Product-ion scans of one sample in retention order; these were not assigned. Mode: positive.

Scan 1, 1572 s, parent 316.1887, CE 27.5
| m/z | rel. int. |
|---|---|
| 54.9604 | 2 |
| 91.9485 | 4 |
| 91.9536 | 5 |
| 165.2103 | 3 |
| 223.9219 | 3 |
| 256.2650 | 5 |
| 260.1267 | 5 |
| 296.7824 | 3 |
| 306.7617 | 3 |
| 316.1893 | 100 |

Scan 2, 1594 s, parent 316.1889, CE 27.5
| m/z | rel. int. |
|---|---|
| 70.9464 | 3 |
| 91.9531 | 6 |
| 111.0076 | 3 |
| 136.0770 | 4 |
| 144.0349 | 3 |
| 216.8375 | 3 |
| 256.2648 | 7 |
| 316.1894 | 100 |

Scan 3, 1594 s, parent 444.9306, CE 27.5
| m/z | rel. int. |
|---|---|
| 50.9937 | 34 |
| 79.9703 | 42 |
| 89.0161 | 38 |
| 91.9511 | 100 |
| 172.9813 | 57 |
| 182.0263 | 53 |
| 357.2231 | 40 |

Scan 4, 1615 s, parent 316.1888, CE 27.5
| m/z | rel. int. |
|---|---|
| 91.9515 | 5 |
| 163.9850 | 3 |
| 244.1422 | 3 |
| 256.2646 | 4 |
| 260.1252 | 4 |
| 316.1892 | 100 |

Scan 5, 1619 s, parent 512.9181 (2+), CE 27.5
| m/z | rel. int. |
|---|---|
| 71.2941 | 52 |
| 91.9486 | 68 |
| 91.9536 | 100 |
| 141.2255 | 47 |
| 256.8013 | 51 |
| 349.2968 | 61 |
| 521.5022 | 59 |
| 968.9164 | 62 |

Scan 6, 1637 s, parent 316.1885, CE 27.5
| m/z | rel. int. |
|---|---|
| 57.0082 | 3 |
| 91.9524 | 4 |
| 124.0153 | 3 |
| 164.2095 | 3 |
| 205.9896 | 3 |
| 256.2639 | 5 |
| 316.1892 | 100 |

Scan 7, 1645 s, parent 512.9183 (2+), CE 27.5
| m/z | rel. int. |
|---|---|
| 71.8807 | 51 |
| 76.1073 | 49 |
| 76.6066 | 48 |
| 81.6232 | 45 |
| 91.9495 | 100 |
| 91.9545 | 76 |
| 117.4975 | 47 |
| 127.8203 | 44 |
| 201.8220 | 49 |
| 240.9681 | 64 |
| 407.6039 | 56 |
| 699.3140 | 56 |
| 836.2508 | 66 |

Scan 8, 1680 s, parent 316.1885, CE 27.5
| m/z | rel. int. |
|---|---|
| 64.9251 | 3 |
| 67.0278 | 3 |
| 91.9524 | 6 |
| 234.2427 | 3 |
| 256.2643 | 6 |
| 260.1252 | 5 |
| 316.1894 | 100 |

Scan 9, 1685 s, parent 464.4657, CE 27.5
| m/z | rel. int. |
|---|---|
| 91.9488 | 14 |
| 91.9541 | 14 |
| 157.9813 | 7 |
| 174.2085 | 7 |
| 298.1688 | 8 |
| 464.4664 | 100 |

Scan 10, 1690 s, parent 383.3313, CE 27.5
| m/z | rel. int. |
|---|---|
| 52.0228 | 2 |
| 81.0703 | 7 |
| 91.9511 | 5 |
| 107.0748 | 2 |
| 383.3321 | 100 |

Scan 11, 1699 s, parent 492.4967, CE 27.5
| m/z | rel. int. |
|---|---|
| 96.8753 | 10 |
| 105.1239 | 10 |
| 269.9469 | 11 |
| 391.3137 | 12 |
| 466.4213 | 10 |
| 492.4986 | 100 |

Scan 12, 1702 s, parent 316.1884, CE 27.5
| m/z | rel. int. |
|---|---|
| 56.0874 | 2 |
| 91.9525 | 5 |
| 256.2642 | 5 |
| 314.1713 | 3 |
| 316.1896 | 100 |

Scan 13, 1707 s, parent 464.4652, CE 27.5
| m/z | rel. int. |
|---|---|
| 55.0483 | 6 |
| 66.9982 | 6 |
| 73.0708 | 7 |
| 91.9508 | 17 |
| 163.9565 | 7 |
| 182.0983 | 7 |
| 194.9477 | 8 |
| 202.2389 | 8 |
| 222.1438 | 8 |
| 258.7484 | 7 |
| 464.4661 | 100 |

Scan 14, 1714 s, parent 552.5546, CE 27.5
| m/z | rel. int. |
|---|---|
| 91.9527 | 7 |
| 468.2320 | 4 |
| 492.4971 | 100 |

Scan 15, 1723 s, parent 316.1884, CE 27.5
| m/z | rel. int. |
|---|---|
| 256.2651 | 8 |
| 260.1267 | 5 |
| 313.0080 | 4 |
| 316.1892 | 100 |

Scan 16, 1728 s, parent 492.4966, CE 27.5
| m/z | rel. int. |
|---|---|
| 87.9141 | 9 |
| 91.9501 | 20 |
| 139.9582 | 9 |
| 492.4976 | 100 |

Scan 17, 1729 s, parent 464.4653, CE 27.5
| m/z | rel. int. |
|---|---|
| 91.9488 | 17 |
| 91.9538 | 16 |
| 102.8695 | 8 |
| 144.9195 | 7 |
| 180.1465 | 8 |
| 318.3261 | 8 |
| 415.0520 | 9 |
| 437.0830 | 9 |
| 459.3170 | 8 |
| 464.4669 | 100 |

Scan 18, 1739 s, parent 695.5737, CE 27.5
| m/z | rel. int. |
|---|---|
| 50.4660 | 40 |
| 54.6874 | 45 |
| 56.4932 | 38 |
| 91.9488 | 86 |
| 91.9541 | 100 |
| 129.1372 | 54 |
| 140.2983 | 66 |

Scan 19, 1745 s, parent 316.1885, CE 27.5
| m/z | rel. int. |
|---|---|
| 91.9504 | 10 |
| 256.2649 | 5 |
| 260.1277 | 7 |
| 316.1892 | 100 |

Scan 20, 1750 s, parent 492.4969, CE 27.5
| m/z | rel. int. |
|---|---|
| 71.9335 | 7 |
| 85.8866 | 8 |
| 91.9515 | 17 |
| 91.9618 | 7 |
| 100.9103 | 7 |
| 123.1376 | 7 |
| 172.0044 | 8 |
| 340.2730 | 8 |
| 358.0650 | 10 |
| 372.2266 | 9 |
| 420.4530 | 8 |
| 492.4976 | 100 |

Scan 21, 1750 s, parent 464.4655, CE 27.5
| m/z | rel. int. |
|---|---|
| 91.9516 | 15 |
| 107.1274 | 6 |
| 436.7993 | 7 |
| 464.4659 | 100 |

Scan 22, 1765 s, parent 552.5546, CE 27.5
| m/z | rel. int. |
|---|---|
| 91.9493 | 6 |
| 91.9546 | 5 |
| 492.4976 | 100 |

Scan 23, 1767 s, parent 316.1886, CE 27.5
| m/z | rel. int. |
|---|---|
| 74.0362 | 3 |
| 256.2646 | 8 |
| 256.8515 | 4 |
| 260.1266 | 4 |
| 316.1895 | 100 |

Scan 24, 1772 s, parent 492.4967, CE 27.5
| m/z | rel. int. |
|---|---|
| 91.9511 | 19 |
| 103.0194 | 8 |
| 244.7511 | 8 |
| 263.3285 | 8 |
| 313.2908 | 7 |
| 448.5133 | 8 |
| 465.5583 | 9 |
| 492.4988 | 100 |

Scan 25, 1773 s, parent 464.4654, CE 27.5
| m/z | rel. int. |
|---|---|
| 83.8809 | 5 |
| 91.9520 | 11 |
| 179.9801 | 7 |
| 249.9062 | 6 |
| 264.2359 | 6 |
| 277.8954 | 6 |
| 453.4743 | 7 |
| 464.4666 | 100 |

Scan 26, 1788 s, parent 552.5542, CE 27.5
| m/z | rel. int. |
|---|---|
| 91.9514 | 5 |
| 492.4975 | 100 |

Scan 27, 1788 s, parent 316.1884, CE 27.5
| m/z | rel. int. |
|---|---|
| 56.9924 | 2 |
| 57.0866 | 3 |
| 91.9503 | 6 |
| 171.1047 | 4 |
| 256.2652 | 4 |
| 260.1277 | 4 |
| 316.1894 | 100 |

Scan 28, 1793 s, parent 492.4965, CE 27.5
| m/z | rel. int. |
|---|---|
| 65.0796 | 6 |
| 91.9507 | 21 |
| 92.9921 | 7 |
| 136.1204 | 7 |
| 492.4977 | 100 |

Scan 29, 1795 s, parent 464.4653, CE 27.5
| m/z | rel. int. |
|---|---|
| 91.9496 | 17 |
| 99.9197 | 5 |
| 160.1270 | 6 |
| 391.1507 | 6 |
| 464.4663 | 100 |

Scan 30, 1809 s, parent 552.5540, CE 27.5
| m/z | rel. int. |
|---|---|
| 91.9496 | 4 |
| 492.4976 | 100 |

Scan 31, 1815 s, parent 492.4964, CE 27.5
| m/z | rel. int. |
|---|---|
| 91.9540 | 17 |
| 299.7124 | 8 |
| 392.1469 | 7 |
| 492.4976 | 100 |

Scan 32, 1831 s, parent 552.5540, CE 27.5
| m/z | rel. int. |
|---|---|
| 54.7214 | 4 |
| 91.9534 | 5 |
| 492.4977 | 100 |

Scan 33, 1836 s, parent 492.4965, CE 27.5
| m/z | rel. int. |
|---|---|
| 91.9512 | 17 |
| 295.8463 | 7 |
| 306.6656 | 6 |
| 492.4983 | 100 |

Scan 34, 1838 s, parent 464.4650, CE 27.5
| m/z | rel. int. |
|---|---|
| 91.9525 | 11 |
| 156.1483 | 5 |
| 436.2875 | 5 |
| 464.4657 | 100 |

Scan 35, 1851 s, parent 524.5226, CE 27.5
| m/z | rel. int. |
|---|---|
| 464.4664 | 100 |

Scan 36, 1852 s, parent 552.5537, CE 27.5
| m/z | rel. int. |
|---|---|
| 492.4978 | 100 |

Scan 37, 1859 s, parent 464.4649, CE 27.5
| m/z | rel. int. |
|---|---|
| 91.9501 | 11 |
| 91.9550 | 6 |
| 192.1709 | 5 |
| 203.0232 | 5 |
| 207.9780 | 5 |
| 383.0980 | 5 |
| 464.4656 | 100 |

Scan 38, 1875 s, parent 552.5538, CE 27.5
| m/z | rel. int. |
|---|---|
| 492.4976 | 100 |
| 492.5695 | 5 |

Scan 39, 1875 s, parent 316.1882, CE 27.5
| m/z | rel. int. |
|---|---|
| 70.0987 | 3 |
| 91.9507 | 7 |
| 129.0804 | 4 |
| 240.0233 | 4 |
| 256.2652 | 7 |
| 260.1264 | 6 |
| 316.1892 | 100 |

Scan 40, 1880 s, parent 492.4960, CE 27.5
| m/z | rel. int. |
|---|---|
| 50.9220 | 5 |
| 62.9958 | 5 |
| 66.9507 | 6 |
| 91.9506 | 15 |
| 140.8753 | 6 |
| 165.0676 | 6 |
| 238.0068 | 7 |
| 261.0938 | 5 |
| 492.4978 | 100 |

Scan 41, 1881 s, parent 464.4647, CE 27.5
| m/z | rel. int. |
|---|---|
| 91.9521 | 13 |
| 113.9334 | 5 |
| 116.1059 | 5 |
| 158.2065 | 6 |
| 321.8090 | 5 |
| 464.4661 | 100 |

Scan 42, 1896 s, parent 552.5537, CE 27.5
| m/z | rel. int. |
|---|---|
| 54.7215 | 5 |
| 492.4977 | 100 |

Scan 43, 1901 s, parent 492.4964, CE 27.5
| m/z | rel. int. |
|---|---|
| 58.9815 | 5 |
| 91.9526 | 13 |
| 150.0320 | 6 |
| 479.6630 | 7 |
| 492.4977 | 100 |

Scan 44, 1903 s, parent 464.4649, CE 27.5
| m/z | rel. int. |
|---|---|
| 91.9510 | 11 |
| 173.1941 | 4 |
| 188.9023 | 4 |
| 384.7954 | 4 |
| 464.4658 | 100 |

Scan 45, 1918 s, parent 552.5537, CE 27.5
| m/z | rel. int. |
|---|---|
| 492.4976 | 100 |
| 492.5703 | 4 |

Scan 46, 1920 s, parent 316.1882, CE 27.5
| m/z | rel. int. |
|---|---|
| 91.9520 | 4 |
| 256.2647 | 6 |
| 316.1895 | 100 |

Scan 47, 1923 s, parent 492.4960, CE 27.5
| m/z | rel. int. |
|---|---|
| 76.0941 | 5 |
| 91.9509 | 19 |
| 104.9980 | 6 |
| 146.8917 | 7 |
| 289.0209 | 7 |
| 438.3120 | 6 |
| 492.4970 | 100 |

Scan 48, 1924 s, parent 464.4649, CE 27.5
| m/z | rel. int. |
|---|---|
| 62.9199 | 4 |
| 91.9497 | 8 |
| 91.9548 | 5 |
| 103.9610 | 4 |
| 109.0416 | 4 |
| 130.9149 | 4 |
| 174.2256 | 5 |
| 202.7656 | 5 |
| 464.4665 | 100 |

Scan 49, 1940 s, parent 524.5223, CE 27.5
| m/z | rel. int. |
|---|---|
| 464.4664 | 100 |

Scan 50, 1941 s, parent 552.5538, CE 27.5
| m/z | rel. int. |
|---|---|
| 54.7217 | 5 |
| 492.4977 | 100 |

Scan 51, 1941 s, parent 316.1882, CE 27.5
| m/z | rel. int. |
|---|---|
| 78.8816 | 3 |
| 91.9521 | 5 |
| 99.0850 | 4 |
| 116.0365 | 4 |
| 256.2628 | 9 |
| 316.1898 | 100 |

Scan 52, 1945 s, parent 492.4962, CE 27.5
| m/z | rel. int. |
|---|---|
| 64.0206 | 4 |
| 93.8963 | 5 |
| 94.9777 | 5 |
| 119.8817 | 5 |
| 178.0327 | 5 |
| 409.8338 | 5 |
| 492.4978 | 100 |

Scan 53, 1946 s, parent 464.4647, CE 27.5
| m/z | rel. int. |
|---|---|
| 91.9513 | 11 |
| 162.0346 | 5 |
| 252.1210 | 5 |
| 285.1769 | 5 |
| 464.4654 | 100 |

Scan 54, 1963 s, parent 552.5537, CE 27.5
| m/z | rel. int. |
|---|---|
| 54.7215 | 4 |
| 492.4976 | 100 |

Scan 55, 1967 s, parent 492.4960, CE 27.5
| m/z | rel. int. |
|---|---|
| 56.0659 | 5 |
| 91.9521 | 19 |
| 178.1601 | 8 |
| 382.4011 | 7 |
| 393.6817 | 7 |
| 492.4974 | 100 |

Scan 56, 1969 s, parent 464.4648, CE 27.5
| m/z | rel. int. |
|---|---|
| 91.9536 | 7 |
| 199.9397 | 4 |
| 318.9401 | 5 |
| 464.4661 | 100 |

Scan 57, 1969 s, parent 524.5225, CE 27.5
| m/z | rel. int. |
|---|---|
| 91.9525 | 5 |
| 405.8396 | 4 |
| 464.4665 | 100 |

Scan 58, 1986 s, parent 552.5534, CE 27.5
| m/z | rel. int. |
|---|---|
| 492.4974 | 100 |

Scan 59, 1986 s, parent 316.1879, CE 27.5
| m/z | rel. int. |
|---|---|
| 91.9488 | 6 |
| 91.9537 | 4 |
| 104.9178 | 4 |
| 181.8071 | 4 |
| 205.8682 | 5 |
| 260.1260 | 7 |
| 316.1893 | 100 |

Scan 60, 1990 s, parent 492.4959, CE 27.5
| m/z | rel. int. |
|---|---|
| 63.0125 | 4 |
| 89.0376 | 5 |
| 91.9485 | 6 |
| 91.9534 | 12 |
| 334.0632 | 5 |
| 343.0328 | 5 |
| 492.4976 | 100 |

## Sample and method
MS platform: Thermo Q Exactive Orbitrap
Run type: pooled QC
Run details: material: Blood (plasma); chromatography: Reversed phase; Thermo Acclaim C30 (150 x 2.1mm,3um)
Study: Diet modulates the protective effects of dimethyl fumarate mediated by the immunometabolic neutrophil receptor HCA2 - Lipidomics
